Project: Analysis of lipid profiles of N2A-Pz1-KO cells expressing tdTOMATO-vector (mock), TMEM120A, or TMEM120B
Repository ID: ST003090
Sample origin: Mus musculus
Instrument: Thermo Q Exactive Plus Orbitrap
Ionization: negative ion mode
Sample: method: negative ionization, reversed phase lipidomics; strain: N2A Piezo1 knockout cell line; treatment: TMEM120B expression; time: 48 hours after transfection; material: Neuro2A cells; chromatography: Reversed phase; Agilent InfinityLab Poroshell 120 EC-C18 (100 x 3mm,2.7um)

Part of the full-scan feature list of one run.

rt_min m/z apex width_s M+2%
8.15 518.2520 5.1e4 8 -
8.16 323.1684 8.0e4 20 -
8.17 239.0673 2.8e5 21 -
8.17 229.1808 1.8e5 25 -
8.17 285.2070 1.3e5 13 -
8.17 422.2307 8.2e4 14 -
8.17 361.1664 7.1e4 11 -
8.17 430.3172 5.8e4 9 -
8.17 531.0443 5.6e4 33 -
8.17 532.2676 4.7e4 13 -
8.18 569.2725 3.2e5 32 7
8.18 346.2597 2.7e5 11 -
8.19 441.2526 1.2e5 11 -
8.19 261.0416 1.2e5 40 -
8.19 516.2340 7.9e4 19 -
8.19 363.2002 7.2e4 10 -
8.19 433.1404 6.9e4 11 -
8.19 319.1931 6.5e4 11 -
8.19 388.0294 6.2e4 96 -
8.20 397.2264 2.5e5 11 7
8.20 475.1746 1.2e5 15 -
8.20 557.1778 5.2e4 16 -
8.21 347.2630 5.0e4 10 -
8.21 598.2370 4.5e4 14 -
8.22 339.1786 1.0e5 10 -
8.22 485.2788 7.0e4 11 -
8.22 277.1642 6.1e4 15 -
8.22 314.1676 5.4e4 15 -
8.23 569.3177 9.2e4 10 -
8.23 253.1447 5.2e4 6 -
8.23 234.1580 3.0e5 12 -
8.23 258.1790 2.4e5 11 -
8.24 421.2264 1.7e5 13 -
8.24 247.1703 1.1e5 11 -
8.24 306.0264 6.1e4 108 -
8.25 393.1715 3.5e5 14 -
8.25 201.0255 2.0e5 49 -
8.25 321.2104 2.0e5 9 -
8.25 396.1462 7.3e4 12 -
8.26 794.9521 4.9e4 5 -
8.27 294.2154 5.2e4 10 -
8.27 417.1930 5.2e4 14 -
8.29 381.2046 1.1e5 13 -
8.29 227.1653 7.3e4 10 -
8.29 524.2626 5.7e4 22 -
8.29 537.0161 5.6e4 25 -
8.30 293.2121 2.5e5 16 -
8.30 217.0347 1.6e5 45 -
8.30 220.0276 1.0e5 4 -
8.30 359.1837 9.4e4 15 -
8.30 242.0823 6.0e4 13 -
8.31 481.2569 1.9e5 18 -
8.33 321.2198 5.7e4 15 -
8.35 323.1897 2.9e5 3 -
8.35 388.1552 1.9e5 12 -
8.35 283.1913 5.7e4 39 -
8.35 253.1418 4.6e4 19 -
8.36 321.2105 1.4e5 5 -
8.36 476.3954 5.7e4 10 -
8.37 203.0326 3.7e5 19 -
8.37 557.2731 9.7e4 10 -
8.37 313.1808 8.0e4 12 -
8.38 323.1896 3.8e5 9 -
8.38 303.2369 7.4e4 8 -
8.39 315.2538 1.1e5 15 -
8.39 337.1841 5.8e4 19 -
8.40 360.2753 2.2e5 18 -
8.43 701.2930 2.1e5 16 -
8.43 241.1445 1.3e5 12 -
8.43 335.1897 5.9e4 9 -
8.43 865.3013 4.6e4 13 -
8.44 643.2886 1.5e5 16 -
8.44 432.3693 9.5e4 11 -
8.44 550.3144 7.5e4 18 -
8.44 361.2787 6.0e4 12 -
8.45 783.2972 9.4e4 9 -
8.45 590.2496 7.7e4 15 -
8.45 319.2277 7.4e4 12 -
8.46 469.2570 2.1e5 11 -
8.46 287.2227 7.3e4 19 -
8.47 566.2499 4.7e4 9 -
8.47 622.2975 4.5e4 14 -
8.48 520.2677 3.4e5 19 -
8.48 429.3332 8.5e4 11 -
8.49 267.1601 9.2e4 23 -
8.49 291.1601 4.6e4 20 -
8.49 402.3587 2.2e5 11 -
8.49 271.1914 1.3e5 19 -
8.50 407.2202 1.5e5 17 -
8.50 521.2711 9.8e4 17 -
8.50 607.2884 5.7e4 12 -
8.51 367.2159 2.9e5 13 -
8.51 583.2884 6.3e4 9 -
8.52 375.1821 7.6e4 11 -
8.53 545.2708 1.4e5 14 -
8.53 448.2468 1.3e5 19 -
8.54 489.1901 1.3e5 12 -
8.55 327.1799 3.0e5 15 -
8.55 788.9770 7.5e4 11 -
8.55 499.2943 6.1e4 13 -
